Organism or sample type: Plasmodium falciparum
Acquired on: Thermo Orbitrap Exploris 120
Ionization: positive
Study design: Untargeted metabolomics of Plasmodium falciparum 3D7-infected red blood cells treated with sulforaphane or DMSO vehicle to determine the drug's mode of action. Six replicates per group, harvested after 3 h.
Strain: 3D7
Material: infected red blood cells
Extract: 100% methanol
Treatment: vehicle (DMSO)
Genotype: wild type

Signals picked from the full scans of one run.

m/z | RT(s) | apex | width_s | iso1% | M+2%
452.314 | 372 | 9.4e5 | 4 | - | -
702.744 | 372 | 7.8e5 | 6 | - | -
654.215 | 372 | 7.4e5 | 6 | - | -
649.710 | 372 | 7.1e5 | 8 | - | -
598.418 | 373 | 2.2e6 | 4 | - | -
825.570 | 373 | 2.0e6 | 4 | - | -
671.724 | 373 | 1.5e6 | 5 | - | -
326.378 | 373 | 1.4e6 | 4 | - | -
671.351 | 373 | 1.2e6 | 5 | - | -
695.507 | 373 | 1.2e6 | 5 | - | -
636.499 | 373 | 1.2e6 | 9 | - | -
547.324 | 373 | 1.0e6 | 3 | - | -
503.299 | 373 | 9.2e5 | 4 | - | -
690.346 | 373 | 8.7e5 | 4 | - | -
97.040 | 374 | 1.9e6 | 4 | - | -
489.271 | 374 | 1.7e6 | 4 | - | -
680.013 | 374 | 1.6e6 | 5 | - | -
412.797 | 374 | 1.6e6 | 5 | 45 | -
246.170 | 374 | 1.4e6 | 4 | - | -
229.155 | 374 | 1.4e6 | 10 | - | -
615.180 | 374 | 1.2e6 | 6 | 36 | -
178.144 | 374 | 1.0e6 | 7 | - | -
170.092 | 374 | 1.0e6 | 4 | - | -
582.495 | 374 | 1.0e6 | 15 | - | -
811.849 | 374 | 9.7e5 | 4 | - | -
459.271 | 374 | 9.7e5 | 3 | - | -
760.642 | 374 | 7.2e5 | 18 | - | -
299.081 | 375 | 9.6e5 | 5 | - | -
402.358 | 375 | 9.6e5 | 10 | - | -
163.042 | 375 | 8.6e5 | 4 | - | -
147.076 | 375 | 6.9e5 | 7 | - | -
744.589 | 375 | 5.7e5 | 36 | - | -
836.544 | 375 | 5.4e5 | 31 | - | -
281.105 | 376 | 1.2e6 | 6 | - | -
813.620 | 376 | 6.0e5 | 25 | - | -
800.673 | 376 | 5.9e5 | 15 | - | -
803.691 | 376 | 4.4e5 | 25 | - | -
283.102 | 376 | 3.6e5 | 6 | - | -
605.550 | 376 | 3.6e5 | 23 | - | -
792.637 | 376 | 3.2e5 | 42 | - | -
649.611 | 376 | 3.1e5 | 7 | - | -
781.557 | 376 | 2.9e5 | 40 | - | -
689.234 | 376 | 2.9e5 | 7 | - | -
189.123 | 377 | 2.1e6 | 25 | - | -
84.622 | 377 | 1.2e6 | 28 | - | -
783.573 | 377 | 9.4e5 | 55 | - | -
733.623 | 377 | 8.8e5 | 23 | 52 | -
745.557 | 377 | 7.6e5 | 46 | - | -
839.701 | 377 | 7.0e5 | 27 | 51 | -
748.620 | 377 | 5.7e5 | 17 | - | -
772.585 | 377 | 5.1e5 | 49 | - | -
87.519 | 377 | 4.0e5 | 24 | - | -
834.601 | 377 | 3.1e5 | 51 | - | -
734.378 | 377 | 3.1e5 | 11 | - | -
713.362 | 377 | 2.9e5 | 8 | - | -
422.184 | 377 | 2.8e5 | 43 | - | -
794.244 | 377 | 2.5e5 | 8 | - | -
772.621 | 377 | 2.4e5 | 14 | - | -
78.287 | 377 | 2.2e5 | 10 | - | -
90.634 | 378 | 1.3e6 | 12 | - | -
720.555 | 378 | 9.8e5 | 34 | - | -
271.075 | 378 | 8.9e5 | 9 | - | -
756.554 | 378 | 8.2e5 | 47 | 45 | -
809.589 | 378 | 7.7e5 | 61 | - | -
740.522 | 378 | 6.6e5 | 47 | - | -
90.522 | 378 | 6.5e5 | 26 | - | -
90.746 | 378 | 6.4e5 | 25 | - | -
746.604 | 378 | 5.3e5 | 8 | - | -
314.342 | 378 | 5.2e5 | 11 | - | -
830.719 | 378 | 4.8e5 | 26 | - | -
806.570 | 378 | 4.4e5 | 46 | 54 | -
84.734 | 378 | 4.4e5 | 27 | - | -
760.633 | 378 | 4.0e5 | 25 | - | -
837.619 | 378 | 3.6e5 | 26 | - | -
773.654 | 378 | 3.5e5 | 18 | - | -
113.071 | 378 | 3.4e5 | 10 | - | -
74.060 | 378 | 3.4e5 | 31 | - | -
714.508 | 378 | 3.3e5 | 42 | - | -
883.610 | 378 | 3.2e5 | 48 | - | -
808.664 | 378 | 3.0e5 | 14 | - | -
738.507 | 378 | 2.8e5 | 22 | - | -
687.201 | 378 | 2.7e5 | 10 | - | -
81.731 | 378 | 2.6e5 | 35 | - | -
854.575 | 378 | 2.2e5 | 32 | - | -
716.523 | 378 | 1.0e6 | 57 | 44 | -
87.736 | 378 | 8.1e5 | 35 | - | -
818.709 | 378 | 8.0e5 | 28 | - | -
827.700 | 378 | 7.4e5 | 20 | 57 | -
81.619 | 378 | 7.3e5 | 35 | - | -
816.651 | 378 | 5.3e5 | 35 | 62 | -
760.540 | 378 | 4.3e5 | 15 | - | -
737.579 | 378 | 4.2e5 | 21 | - | -
803.636 | 378 | 3.9e5 | 22 | - | -
729.591 | 378 | 3.3e5 | 18 | - | -
814.633 | 378 | 3.3e5 | 19 | - | -
706.595 | 378 | 2.5e5 | 5 | - | -
84.733 | 378 | 2.5e5 | 28 | - | -
162.149 | 379 | 1.7e6 | 15 | - | -
117.139 | 379 | 1.3e6 | 79 | - | -
811.604 | 379 | 7.6e5 | 49 | - | -
252.109 | 379 | 6.5e5 | 9 | - | -
844.735 | 379 | 5.8e5 | 25 | - | -
776.614 | 379 | 5.7e5 | 27 | - | -
365.207 | 379 | 4.5e5 | 73 | - | -
124.039 | 379 | 4.3e5 | 12 | - | -
87.401 | 379 | 4.2e5 | 45 | - | -
792.567 | 379 | 3.5e5 | 15 | - | -
720.590 | 379 | 3.0e5 | 18 | - | -
84.286 | 379 | 2.5e5 | 49 | - | -
840.575 | 379 | 2.3e5 | 25 | - | -
838.561 | 380 | 5.8e5 | 50 | 51 | -
636.402 | 380 | 4.9e5 | 5 | - | -
644.317 | 380 | 3.0e5 | 7 | - | -
747.609 | 380 | 2.7e5 | 41 | - | -
256.300 | 380 | 2.4e5 | 21 | - | -
340.278 | 380 | 2.3e5 | 11 | - | -
743.542 | 381 | 3.5e5 | 44 | - | -
720.008 | 381 | 2.4e5 | 7 | - | -
114.066 | 381 | 2.2e5 | 7 | - | -
207.124 | 382 | 4.3e5 | 70 | - | -
131.162 | 383 | 6.7e5 | 25 | - | -
638.573 | 383 | 4.9e5 | 68 | - | -
707.542 | 383 | 3.7e5 | 31 | - | -
636.556 | 383 | 3.0e5 | 55 | - | -
786.528 | 383 | 2.5e5 | 18 | - | -
286.310 | 383 | 2.5e5 | 32 | - | -
384.221 | 383 | 2.4e5 | 31 | - | -
538.251 | 383 | 2.3e5 | 11 | - | -
259.202 | 384 | 8.0e5 | 30 | - | -
662.817 | 384 | 2.4e5 | 9 | - | -
769.557 | 385 | 4.7e5 | 34 | - | -
668.331 | 385 | 2.5e5 | 5 | - | -
671.723 | 385 | 2.4e5 | 9 | - | -
152.071 | 386 | 9.7e5 | 10 | - | -
393.311 | 386 | 3.8e5 | 29 | - | -
283.140 | 387 | 5.0e5 | 15 | - | -
400.198 | 387 | 4.6e5 | 16 | - | -
759.223 | 387 | 3.6e5 | 126 | - | -
730.538 | 387 | 2.4e5 | 38 | - | -
610.541 | 387 | 2.4e5 | 18 | - | -
168.065 | 388 | 7.9e5 | 13 | - | -
340.274 | 388 | 4.7e5 | 23 | - | -
233.915 | 388 | 4.4e5 | 43 | - | -
213.095 | 388 | 3.1e5 | 23 | - | -
639.575 | 388 | 2.9e5 | 30 | - | -
640.588 | 388 | 2.9e5 | 6 | - | -
389.812 | 388 | 2.9e5 | 5 | - | -
484.745 | 389 | 4.7e5 | 17 | 85 | -
369.352 | 389 | 2.7e5 | 58 | - | -
150.055 | 389 | 2.4e5 | 7 | - | -
310.140 | 390 | 1.4e6 | 18 | 18 | -
176.128 | 390 | 4.6e5 | 21 | - | -
270.164 | 392 | 5.5e5 | 15 | - | -
199.181 | 392 | 3.9e5 | 108 | - | -
702.563 | 392 | 2.2e5 | 11 | - | -
90.091 | 393 | 2.1e6 | 20 | - | -
780.554 | 393 | 5.1e5 | 58 | - | -
145.097 | 393 | 4.0e5 | 90 | - | -
247.135 | 393 | 2.7e5 | 5 | - | -
213.178 | 393 | 2.6e5 | 10 | - | -
193.134 | 393 | 2.3e5 | 64 | - | -
453.377 | 393 | 2.2e5 | 5 | - | -
531.256 | 394 | 1.2e6 | 16 | 28 | -
767.542 | 394 | 3.6e5 | 24 | - | -
232.154 | 395 | 1.0e6 | 13 | - | -
340.245 | 395 | 5.2e5 | 28 | - | -
194.067 | 395 | 3.3e5 | 11 | - | -
259.165 | 395 | 3.2e5 | 47 | - | -
660.557 | 395 | 2.2e5 | 67 | - | -
383.218 | 396 | 8.5e5 | 76 | - | -
636.404 | 396 | 4.3e5 | 5 | - | -
645.308 | 396 | 3.0e5 | 7 | - | -
676.428 | 397 | 2.4e5 | 12 | - | -
247.130 | 398 | 3.0e5 | 6 | - | -
263.139 | 398 | 2.2e6 | 17 | 16 | -
247.135 | 398 | 1.0e6 | 7 | - | -
235.913 | 398 | 4.1e5 | 61 | - | -
389.812 | 398 | 2.8e5 | 11 | - | -
219.134 | 399 | 2.1e6 | 37 | 10 | -
146.980 | 399 | 9.9e5 | 107 | - | -
227.168 | 399 | 3.6e5 | 22 | - | -
493.281 | 400 | 4.1e5 | 7 | - | -
258.279 | 400 | 4.1e5 | 37 | - | -
430.222 | 400 | 2.7e5 | 30 | - | -
174.128 | 400 | 2.4e5 | 92 | - | -
433.248 | 400 | 2.2e5 | 7 | - | -
248.141 | 401 | 1.1e6 | 10 | - | -
247.153 | 402 | 1.0e6 | 13 | - | -
227.169 | 402 | 2.6e5 | 13 | - | -
407.193 | 402 | 2.4e5 | 15 | - | -
453.316 | 403 | 2.9e5 | 23 | - | -
146.060 | 403 | 2.7e5 | 14 | - | -
625.283 | 403 | 2.5e5 | 13 | - | -
279.093 | 403 | 2.3e5 | 33 | - | -
471.354 | 404 | 9.5e5 | 50 | - | -
84.622 | 404 | 7.6e5 | 44 | - | -
300.278 | 404 | 6.1e5 | 26 | - | -
213.178 | 404 | 2.7e5 | 26 | - | -
243.207 | 404 | 2.3e5 | 8 | - | -
403.198 | 405 | 2.1e6 | 21 | 25 | -
